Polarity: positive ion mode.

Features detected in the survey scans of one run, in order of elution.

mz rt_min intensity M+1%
1122.190 0.91 7.3e1 -
106.051 0.91 7.0e1 -
134.047 0.91 6.6e1 -
246.064 0.91 6.1e1 -
196.048 0.92 1.2e2 -
145.051 0.92 1.1e2 -
1024.167 0.92 9.3e1 -
163.062 0.92 9.1e1 -
360.148 0.92 8.4e1 -
197.051 0.92 8.0e1 -
432.173 0.92 7.4e1 -
770.131 0.92 7.2e1 -
372.119 0.92 7.2e1 -
669.144 0.92 6.5e1 -
641.091 0.92 6.0e1 -
133.061 0.92 5.9e1 -
534.156 0.92 4.8e1 -
738.130 0.92 4.7e1 -
338.102 0.92 4.6e1 -
808.088 0.93 1.1e2 43
740.124 0.93 9.8e1 -
786.131 0.93 9.4e1 -
974.205 0.93 8.5e1 -
677.081 0.93 8.5e1 -
130.088 0.93 8.2e1 -
349.064 0.93 8.1e1 -
756.083 0.93 7.9e1 -
779.088 0.93 7.9e1 -
780.085 0.93 7.6e1 -
189.041 0.93 7.3e1 -
825.020 0.93 6.0e1 -
1116.195 0.93 5.5e1 -
737.101 0.94 8.2e1 -
396.053 0.94 7.4e1 -
859.141 0.94 6.0e1 -
143.036 0.94 5.4e1 -
467.967 0.94 4.5e1 -
688.164 0.94 3.9e1 -
460.204 0.95 1.3e2 -
337.089 0.95 1.1e2 -
653.133 0.95 4.8e1 -
743.045 0.96 8.9e1 -
384.008 0.96 8.1e1 -
615.169 0.96 6.2e1 -
279.036 0.97 5.8e1 -
265.022 0.98 6.8e1 -
786.111 1.01 3.9e1 -
320.040 1.03 4.7e1 -
495.019 1.06 8.7e1 22
275.996 1.07 4.2e1 -
189.041 1.09 5.2e1 -
230.993 1.12 7.5e1 -
465.989 1.12 3.7e1 -
332.997 1.18 3.9e1 -
158.965 1.21 4.5e1 -
543.134 1.23 8.1e1 -
260.973 1.23 4.4e1 -
143.959 1.25 3.8e1 -
124.040 1.29 1.2e2 -
256.083 1.29 1.2e2 -
157.016 1.31 4.8e1 -
129.019 1.32 3.8e1 -
337.088 1.33 1.3e2 -
115.039 1.33 1.1e2 -
173.093 1.33 9.1e1 -
205.037 1.33 7.5e1 -
189.038 1.33 7.0e1 -
338.096 1.34 4.5e1 -
148.053 1.34 3.8e1 -
377.050 1.34 6.1e1 -
143.035 1.35 3.9e1 -
128.952 1.36 4.2e1 -
158.961 1.37 5.9e1 -
334.011 1.37 4.4e1 -
130.967 1.38 3.9e1 -
338.101 1.40 3.9e1 -
133.033 1.45 8.3e1 -
346.048 1.45 5.5e1 -
362.015 1.45 4.5e1 -
104.053 1.45 4.0e1 -
615.179 1.47 1.1e2 36
735.090 1.47 9.0e1 -
291.070 1.47 4.3e1 -
668.095 1.47 4.1e1 -
130.049 1.48 4.4e1 -
291.067 1.48 4.2e1 -
308.519 1.49 1.3e2 -
340.083 1.49 1.1e2 24
308.596 1.49 7.6e1 -
251.071 1.49 6.4e1 -
697.143 1.49 5.3e1 -
737.099 1.49 5.2e1 -
750.051 1.49 4.8e1 -
669.106 1.49 3.9e1 -
705.084 1.50 1.3e2 36
162.023 1.50 1.2e2 -
697.133 1.50 5.7e1 -
721.058 1.51 5.1e1 -
665.119 1.52 6.6e1 -
524.052 1.52 5.1e1 -
363.003 1.52 5.0e1 -
524.063 1.53 5.0e1 -
542.076 1.53 4.2e1 -
123.056 1.54 5.0e1 -
1023.161 1.55 5.7e1 -
292.084 1.56 7.8e1 -
196.049 1.59 6.6e1 -
314.956 1.60 3.7e1 -
413.967 1.61 8.3e1 -
304.044 1.61 7.2e1 -
692.034 1.61 5.0e1 -
335.005 1.61 4.2e1 -
287.973 1.62 6.8e1 -
415.964 1.62 4.3e1 27
840.981 1.62 3.8e1 47
639.122 1.62 9.7e1 23
360.041 1.62 9.5e1 -
693.060 1.62 9.0e1 -
677.080 1.62 7.8e1 -
723.054 1.62 7.2e1 -
397.991 1.62 5.6e1 -
576.020 1.63 6.3e1 -
348.053 1.64 1.2e2 -
669.135 1.64 6.7e1 36
663.082 1.64 4.6e1 -
390.054 1.65 4.6e1 -
722.047 1.66 6.9e1 -
390.058 1.66 4.9e1 -
363.010 1.67 6.2e1 -
314.949 1.67 4.4e1 -
148.046 1.67 1.2e2 -
443.974 1.67 8.4e1 -
386.938 1.67 6.1e1 -
292.088 1.68 8.9e1 -
363.005 1.69 7.0e1 -
445.971 1.69 4.4e1 -
277.033 1.72 8.1e1 -
256.968 1.72 7.7e1 -
298.016 1.72 5.6e1 -
256.129 1.72 5.4e1 -
228.009 1.72 5.3e1 -
211.965 1.73 1.3e2 -
228.967 1.73 1.3e2 27
358.149 1.78 5.7e1 -
124.040 1.81 7.3e1 -
408.110 1.83 6.9e1 -
309.029 1.84 7.6e1 -
471.116 1.85 9.3e1 -
424.073 1.85 9.3e1 -
380.046 1.86 4.2e1 -
482.103 1.87 5.7e1 -
349.089 1.87 5.1e1 -
666.080 1.88 5.2e1 67
346.049 1.88 3.8e1 -
130.051 1.89 9.2e1 -
538.130 1.89 8.9e1 -
136.075 1.89 9.4e1 -
312.134 1.89 7.7e1 -
298.565 1.89 7.4e1 -
320.092 1.89 6.2e1 -
409.087 1.89 4.7e1 -
334.037 1.89 4.6e1 -
183.088 1.89 4.5e1 -
241.155 1.90 8.1e1 -
166.071 1.91 7.9e1 -
141.960 1.93 1.3e2 -
247.130 1.93 9.1e1 -
186.958 1.94 5.7e1 -
308.091 1.95 5.4e1 -
286.094 1.96 3.8e1 -
210.063 1.98 1.3e2 -
372.116 1.98 1.3e2 20
158.004 1.98 6.5e1 -
160.081 1.98 6.3e1 -
241.158 1.98 4.8e1 -
121.066 2.01 1.3e2 -
128.953 2.01 6.7e1 -
113.965 2.02 1.2e2 15
116.072 2.02 4.4e1 -
130.968 2.03 8.2e1 -
143.035 2.03 4.2e1 -
152.059 2.05 4.2e1 -
133.107 2.06 4.8e1 -
140.035 2.07 6.3e1 -
318.061 2.14 1.0e2 -
426.977 2.14 7.3e1 -
195.070 2.15 9.0e1 -
707.119 2.16 3.9e1 -
590.032 2.16 1.1e2 -
723.075 2.16 6.5e1 -
722.066 2.16 6.0e1 -
350.023 2.16 4.0e1 -
180.089 2.17 9.3e1 -
316.086 2.17 5.6e1 -
659.149 2.17 5.2e1 -
707.101 2.17 4.1e1 -
478.052 2.17 3.8e1 -
124.040 2.18 5.1e1 -
412.013 2.19 5.7e1 20
1144.130 2.20 8.7e1 -
587.199 2.20 5.8e1 -
851.100 2.20 5.7e1 -
932.072 2.20 5.0e1 -
479.061 2.20 4.3e1 -
771.142 2.21 6.6e1 -
722.077 2.21 6.6e1 -
1466.174 2.22 6.4e1 -
785.066 2.22 5.7e1 -
670.154 2.22 1.3e2 41
1414.255 2.22 1.0e2 98
609.102 2.22 9.4e1 -
1547.147 2.22 7.2e1 -
1468.209 2.22 6.9e1 -
1137.201 2.22 4.2e1 -
1225.179 2.22 3.8e1 -
376.056 2.23 1.2e2 15
132.381 2.23 1.2e2 -
1467.183 2.23 1.1e2 64
931.072 2.23 1.1e2 -
1064.172 2.23 6.9e1 47
1546.164 2.23 6.5e1 -
1510.263 2.23 6.5e1 57
1866.285 2.23 6.3e1 72
456.153 2.23 5.9e1 -
276.093 2.23 5.0e1 -
1839.242 2.23 4.8e1 98
1304.124 2.23 4.4e1 -
1600.785 2.23 4.3e1 -
1174.092 2.23 4.0e1 -
1437.244 2.23 3.7e1 -
1786.312 2.24 9.4e1 77
145.051 2.24 9.1e1 -
1224.159 2.24 7.7e1 -
851.113 2.24 6.7e1 -
1549.149 2.24 4.9e1 -
764.134 2.24 4.9e1 -
276.087 2.24 4.8e1 -
933.073 2.24 4.6e1 -
1517.180 2.24 3.9e1 -
1546.136 2.25 6.3e1 -
1386.238 2.25 4.4e1 -
1146.131 2.25 3.8e1 -
189.125 2.26 1.3e2 -
1093.137 2.26 9.9e1 -
482.215 2.26 5.0e1 -
720.066 2.27 1.3e2 -
692.104 2.27 1.1e2 47
429.978 2.27 7.5e1 -
478.055 2.27 4.3e1 -
318.059 2.28 1.1e2 -
426.973 2.28 6.0e1 -
349.015 2.29 4.3e1 -
286.144 2.32 8.2e1 -
386.130 2.35 1.2e2 -
224.080 2.35 1.2e2 -
189.126 2.35 6.8e1 -
146.064 2.36 7.2e1 -
174.097 2.36 6.3e1 -
151.082 2.37 6.0e1 -
297.103 2.38 5.0e1 -
180.067 2.39 1.2e2 -
227.076 2.40 1.0e2 -
508.150 2.40 6.9e1 -
509.160 2.41 3.9e1 -
192.066 2.42 1.3e2 -
462.202 2.43 4.1e1 -
138.056 2.44 8.4e1 -
125.024 2.44 7.2e1 -
343.044 2.44 4.4e1 -
385.106 2.45 6.2e1 26
291.085 2.45 5.3e1 -
223.055 2.45 5.2e1 -
275.110 2.45 4.3e1 -
329.052 2.45 4.2e1 -
306.040 2.46 7.1e1 -
247.128 2.46 4.5e1 -
508.152 2.49 5.9e1 31
443.166 2.50 5.7e1 -
342.005 2.51 1.0e2 -
109.030 2.52 6.1e1 -
343.009 2.52 5.0e1 -
313.050 2.52 4.0e1 -
369.131 2.55 3.9e1 -
121.086 2.56 1.1e2 -
236.134 2.57 9.9e1 -
131.050 2.57 6.8e1 -
344.083 2.60 7.7e1 -
358.090 2.62 1.0e2 -
371.006 2.64 8.6e1 -
155.035 2.64 7.3e1 -
342.117 2.64 4.8e1 -
112.077 2.64 4.3e1 -
590.058 2.66 6.7e1 -
312.130 2.66 6.2e1 -
127.041 2.66 3.9e1 -
227.103 2.66 3.8e1 -
162.056 2.66 9.1e1 -
178.091 2.67 4.4e1 -
161.064 2.68 4.2e1 -
186.959 2.69 7.5e1 -
130.009 2.69 3.8e1 -
141.960 2.71 1.0e2 -
182.046 2.73 5.0e1 -
154.988 2.73 4.0e1 -
282.979 2.74 1.1e2 -
415.119 2.75 7.2e1 -
253.067 2.75 7.1e1 -
206.045 2.75 6.2e1 -
228.049 2.76 5.0e1 -
516.232 2.76 3.9e1 -
279.136 2.77 6.5e1 -
724.236 2.80 3.7e1 -
879.250 2.82 1.2e2 -
1012.123 2.82 1.1e2 -
796.117 2.82 6.4e1 -
574.106 2.82 5.9e1 -
174.970 2.82 5.6e1 -
518.055 2.82 5.4e1 -
504.065 2.82 4.2e1 -
314.010 2.82 4.1e1 -
367.126 2.82 1.2e2 -
170.101 2.82 1.1e2 -
220.086 2.82 7.2e1 -
1014.120 2.82 6.6e1 82
424.110 2.82 4.6e1 -
533.019 2.82 4.2e1 -
319.130 2.88 1.3e2 -
695.192 2.91 6.1e1 -
362.036 2.92 1.1e2 -
332.077 2.92 1.0e2 -
364.039 2.92 5.4e1 -
388.072 2.92 4.7e1 -
346.074 2.92 4.4e1 -
570.106 2.93 4.1e1 -
405.061 2.98 9.5e1 -
244.974 2.98 7.0e1 -
213.038 2.98 4.1e1 -
199.984 2.98 3.9e1 -
284.996 2.99 1.2e2 -
285.998 2.99 9.1e1 -
198.996 2.99 4.4e1 -
310.164 3.01 4.2e1 29
130.066 3.03 4.8e1 -
130.968 3.04 1.1e2 -
369.119 3.04 5.1e1 -
158.004 3.06 9.7e1 -
355.101 3.07 7.8e1 -
180.054 3.07 6.6e1 -
446.025 3.07 5.6e1 -
324.099 3.07 4.9e1 -
130.008 3.07 4.0e1 -
475.983 3.08 7.5e1 -
342.107 3.08 5.8e1 -
160.080 3.08 5.3e1 -
128.952 3.09 8.6e1 -
268.106 3.09 4.2e1 -
334.038 3.14 1.2e2 -
117.091 3.15 6.0e1 -
250.147 3.15 1.1e2 -
130.011 3.16 4.2e1 -
141.960 3.17 8.8e1 -
413.146 3.20 1.0e2 -
281.100 3.20 5.1e1 -
193.053 3.20 5.0e1 -
173.022 3.21 4.7e1 -
192.042 3.21 4.4e1 -
154.989 3.21 3.9e1 -
173.026 3.22 4.0e1 -
111.021 3.23 5.4e1 -
189.076 3.24 9.3e1 -
209.094 3.24 4.7e1 -
434.156 3.26 3.9e1 -
269.102 3.26 7.7e1 12
484.063 3.26 5.4e1 -
755.085 3.32 4.5e1 -
996.110 3.33 9.9e1 -
1435.318 3.33 9.7e1 -
916.151 3.33 7.8e1 52
1357.350 3.33 7.2e1 -
998.114 3.33 7.0e1 -
695.243 3.33 6.0e1 -
1491.231 3.33 5.8e1 -
136.112 3.33 5.7e1 -
872.104 3.33 4.0e1 -
436.145 3.33 3.9e1 -
866.230 3.34 1.3e2 -
737.227 3.34 1.3e2 -
1040.155 3.34 1.2e2 103
138.130 3.34 1.1e2 -
543.221 3.34 1.0e2 43
204.126 3.34 9.8e1 -
1312.307 3.34 7.6e1 -
1488.233 3.34 7.5e1 -
1391.272 3.34 7.3e1 -
946.218 3.34 6.7e1 -
1185.289 3.34 6.6e1 -
700.178 3.34 5.9e1 -
452.112 3.34 5.6e1 -
189.050 3.34 5.5e1 -
1000.117 3.34 4.7e1 -
